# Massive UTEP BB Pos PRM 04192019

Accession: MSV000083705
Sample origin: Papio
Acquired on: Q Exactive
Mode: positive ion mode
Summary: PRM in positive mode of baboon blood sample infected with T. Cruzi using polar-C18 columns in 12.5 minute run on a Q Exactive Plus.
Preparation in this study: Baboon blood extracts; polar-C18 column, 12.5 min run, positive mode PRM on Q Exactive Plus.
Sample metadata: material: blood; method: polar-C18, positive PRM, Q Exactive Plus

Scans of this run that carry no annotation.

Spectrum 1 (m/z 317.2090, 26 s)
• 154.9688=999
• 80.9482=952
• 82.9453=515
• 280.9613=500
• 212.9717=380
• 62.9824=320
• 191.0401=196
• 194.9613=167
• 258.9789=147
• 135.0026=122
• 238.9506=111
• 152.0817=97
• 143.0312=93
• 198.8625=80
• 197.0997=77
• 258.9325=65
• 198.0867=63
• 200.9744=57
• 122.0710=51
• 164.9197=49
• 200.8589=48
• 252.0976=46
• 176.0814=43
• 267.0031=25
• 95.0606=25
• 197.0534=25
• 144.9782=24
• 258.8169=22

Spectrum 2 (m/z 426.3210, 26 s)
• 135.0027=999
• 80.9484=232
• 62.9822=105
• 154.9691=97
• 310.8744=96
• 82.9454=90
• 174.0139=88
• 191.0403=86
• 250.9200=78
• 164.9200=65
• 252.9167=65
• 192.9605=52
• 192.0241=37
• 162.0498=36
• 380.9646=34
• 176.0647=28
• 162.0141=28
• 308.8789=28
• 280.9633=23
• 224.8978=21
• 311.0579=21
• 84.0812=20

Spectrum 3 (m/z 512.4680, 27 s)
• 176.0654=999
• 338.1178=357
• 164.9192=183
• 62.9824=162
• 162.0501=130
• 80.9481=123
• 154.9685=120
• 174.0141=110
• 234.0236=97
• 248.0862=56
• 195.9951=51
• 181.0092=51
• 162.0132=45
• 204.0603=45
• 135.0029=44
• 212.9714=35
• 280.9618=35
• 218.0745=33
• 338.9190=33
• 189.0729=30
• 221.0171=30
• 324.0982=29
• 233.0516=28
• 497.3799=28
• 315.2975=27
• 226.0673=26
• 60.9005=25
• 182.7925=24

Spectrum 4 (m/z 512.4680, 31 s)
• 176.0655=999
• 338.1180=299
• 218.0760=238
• 164.9201=175
• 80.9483=111
• 234.0244=80
• 248.0858=77
• 396.0769=36
• 62.9823=34
• 135.0027=31
• 391.9483=26
• 177.0682=25
• 188.0652=22
• 291.9808=21

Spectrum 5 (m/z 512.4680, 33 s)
• 218.0760=999
• 176.0657=756
• 164.9204=503
• 338.1165=369
• 80.9483=205
• 62.9824=159
• 391.9460=70
• 174.0869=63
• 276.0352=62
• 219.0810=56
• 104.1069=50
• 248.0850=38
• 410.0395=35
• 186.0796=35
• 62.9430=31

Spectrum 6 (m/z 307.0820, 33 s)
• 175.0224=999
• 164.9198=472
• 80.9483=180
• 191.0403=147
• 70.0701=70
• 70.0739=67
• 84.0813=62
• 180.8951=54
• 261.0646=52
• 70.0657=49
• 289.1400=44
• 55.9347=38
• 95.0859=38
• 81.0704=35
• 85.9017=34
• 105.0805=33

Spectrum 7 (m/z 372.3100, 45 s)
• 210.0498=999
• 282.0705=157
• 164.9202=84
• 91.0580=74
• 211.0539=60
• 326.0959=55
• 252.0609=53
• 120.0441=52
• 354.1387=52
• 193.0680=50
• 95.0682=49
• 208.8849=49
• 222.0498=43
• 121.0480=42
• 137.0793=42
• 85.0285=40
• 73.0472=39
• 232.0479=37
• 70.0653=35
• 118.0660=35

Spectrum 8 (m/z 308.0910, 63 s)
• 135.0679=999
• 70.0304=945
• 261.9717=745
• 95.0612=469
• 240.0003=418
• 55.0550=383

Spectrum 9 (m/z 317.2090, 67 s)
• 293.8604=999
• 281.8609=901
• 84.9601=329
• 294.8655=270
• 55.9350=238
• 228.2457=209

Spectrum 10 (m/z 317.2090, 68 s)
• 293.8619=999
• 281.8598=348
• 84.0813=310
• 252.0965=251
• 152.0820=243
• 244.8833=227
• 266.8736=226
• 130.0648=170

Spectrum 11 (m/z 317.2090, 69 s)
• 293.8604=999
• 281.8596=848
• 84.0814=229
• 152.0817=222
• 244.8847=188
• 84.9602=182
• 293.8964=171
• 156.1291=168
• 282.8616=156
• 123.8295=138

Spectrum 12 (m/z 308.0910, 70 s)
• 261.9707=999
• 290.9503=369
• 135.0674=324
• 290.1579=228
• 95.0607=205
• 285.2506=203
• 84.9602=201
• 212.9355=198
• 204.1171=181
• 199.9474=162

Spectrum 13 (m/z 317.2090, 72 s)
• 293.8602=999
• 281.8602=970
• 84.9600=308
• 84.0811=241
• 244.8852=231
• 283.8755=226
• 219.0337=171
• 68.9560=158
• 72.9375=158
• 184.1353=154

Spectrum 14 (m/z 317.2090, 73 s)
• 293.8593=999
• 281.8597=997
• 84.9600=342
• 84.0813=276
• 84.0443=203
• 283.7359=194
• 244.8842=192
• 174.9003=165
• 72.9375=157
• 78.9956=149

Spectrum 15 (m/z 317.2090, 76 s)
• 293.8594=999
• 281.8599=644
• 84.0810=248
• 84.9600=233
• 283.8755=219
• 174.8140=192
• 266.8701=189
• 130.0645=167
• 130.0862=161
• 250.0788=152
• 55.9350=151

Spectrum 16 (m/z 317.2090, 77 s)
• 281.8592=999
• 293.8600=863
• 244.8854=254
• 283.8749=210
• 248.9011=210
• 81.0705=200
• 69.8895=186
• 102.9465=180
• 178.9463=177
• 84.9598=167

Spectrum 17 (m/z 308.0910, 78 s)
• 261.9721=999
• 70.0284=783
• 290.9496=349
• 135.0675=322
• 272.1477=208
• 108.0568=168
• 130.1211=162
• 55.9350=161

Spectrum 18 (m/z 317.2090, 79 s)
• 293.8607=999
• 281.8600=641
• 84.0812=255
• 84.9601=196
• 266.8732=158
• 283.8734=151
• 130.0649=146
• 299.8701=145
• 310.1028=133
• 55.9352=128
• 317.2078=118

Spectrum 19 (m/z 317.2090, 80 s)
• 293.8607=999
• 281.8593=763
• 84.0812=245
• 299.8705=227
• 283.8721=194
• 69.9163=131
• 61.9401=125

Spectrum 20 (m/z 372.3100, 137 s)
• 110.0714=999
• 260.0389=853
• 144.0809=644
• 345.0566=583
• 301.0651=474
• 91.0539=270
• 95.0606=182
• 116.9664=178
• 308.1966=159
• 249.1582=153
• 354.2029=144
• 191.0186=131
• 182.1507=99
• 146.0594=88
• 58.8942=75

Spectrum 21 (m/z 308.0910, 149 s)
• 70.0285=999
• 91.0550=556
• 70.0317=524
• 308.0919=460
• 245.8028=375
• 90.9724=374
• 95.0606=372
• 109.0767=362
• 234.0959=360
• 122.0599=350
• 235.1758=347
• 240.8311=343
• 84.9604=334

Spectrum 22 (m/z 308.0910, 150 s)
• 70.0310=999
• 95.0609=706
• 70.0276=483
• 70.0657=428
• 91.0548=425
• 122.8647=364
• 290.1486=363
• 290.1092=346
• 254.1140=323
• 220.2495=320
• 124.9744=296

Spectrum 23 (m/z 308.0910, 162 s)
• 244.1440=999
• 290.1492=595
• 133.0633=419
• 262.1547=378
• 216.1486=233
• 146.0709=202
• 134.0712=175
• 95.0605=126
• 120.0556=112
• 246.1596=95
• 264.1707=84
• 262.9890=68
• 160.0867=41
• 70.0322=41
• 192.0766=40
• 199.0276=38
• 70.0285=37
• 84.0810=31
• 181.0169=29
• 70.0657=28
• 158.0713=27
• 81.0703=26
• 148.0870=23
• 110.0716=23
• 67.0546=22
• 188.1185=22
• 84.0447=22
• 79.0550=21

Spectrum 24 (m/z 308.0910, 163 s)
• 244.1441=999
• 290.1497=515
• 133.0634=429
• 262.1546=425
• 146.0710=259
• 216.1495=205
• 134.0712=153
• 120.0557=130
• 264.1704=114
• 95.0606=104
• 246.1614=91
• 192.0766=64
• 160.0868=61
• 150.0667=50
• 110.0712=31
• 70.0315=29
• 181.0166=26
• 158.0712=26
• 272.1382=25
• 226.1344=25
• 199.0276=24
• 122.0714=24
• 84.0815=22
• 262.9894=21
• 91.0547=21
• 107.0608=21

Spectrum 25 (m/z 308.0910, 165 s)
• 244.1442=999
• 290.1496=537
• 133.0634=416
• 262.1547=416
• 216.1495=220
• 146.0711=214
• 134.0712=148
• 120.0557=108
• 246.1591=96
• 264.1705=81
• 95.0607=69
• 160.0865=67
• 192.0763=49
• 226.1334=47
• 110.0713=47
• 122.0713=43
• 150.0661=40
• 147.0790=32
• 131.0605=30
• 158.0710=28
• 159.0785=22

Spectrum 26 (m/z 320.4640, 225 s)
• 128.1069=999
• 72.0448=103
• 120.0806=87
• 288.1594=63
• 208.0966=62
• 86.0965=25
• 84.0813=23
• 275.1753=23
• 104.1071=22
• 105.0701=22
• 97.0650=22
• 79.0547=21
• 72.0813=20

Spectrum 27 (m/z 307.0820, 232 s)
• 120.0808=999
• 137.0457=860
• 86.0968=471
• 166.0858=117
• 105.0698=108
• 132.1018=61
• 103.0545=49
• 67.0549=47
• 69.0704=47
• 261.1597=43
• 95.0859=42
• 289.1807=40
• 146.0605=40
• 71.0860=38
• 79.0546=37
• 83.0496=37
• 91.0547=37
• 130.0648=35
• 55.0550=33
• 107.0857=32
• 93.0701=29
• 107.0494=29
• 244.2857=27
• 84.0814=26

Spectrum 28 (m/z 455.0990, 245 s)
• 128.0705=999
• 100.0760=429
• 70.0657=205
• 283.0832=103
• 301.0954=94
• 129.0738=42
• 184.0733=40
• 84.0807=36
• 110.0715=34
• 86.0969=32
• 72.0811=28
• 239.0949=28
• 104.1072=25
• 95.0853=24
• 255.0908=23
• 56.9654=23
• 437.2684=22
• 67.0547=22
• 351.0580=21
• 91.0547=20
• 56.0505=20

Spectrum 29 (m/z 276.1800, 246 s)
• 253.0546=999
• 116.9662=290
• 241.0545=189
• 80.9454=118
• 235.0444=105
• 223.0436=101
• 235.0912=101
• 91.0546=60
• 254.0563=53
• 165.0024=51
• 98.9559=51
• 142.9813=44
• 95.0859=42
• 79.0547=37
• 81.0703=32
• 154.9814=32
• 192.9970=32
• 119.0859=30
• 179.0180=30
• 152.9659=30
• 107.0858=29
• 67.0547=27
• 139.9817=27
• 93.0699=25

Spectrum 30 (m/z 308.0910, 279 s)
• 70.0294=999
• 70.0328=777
• 79.0547=661
• 308.0900=493
• 97.9920=428
• 219.1718=427
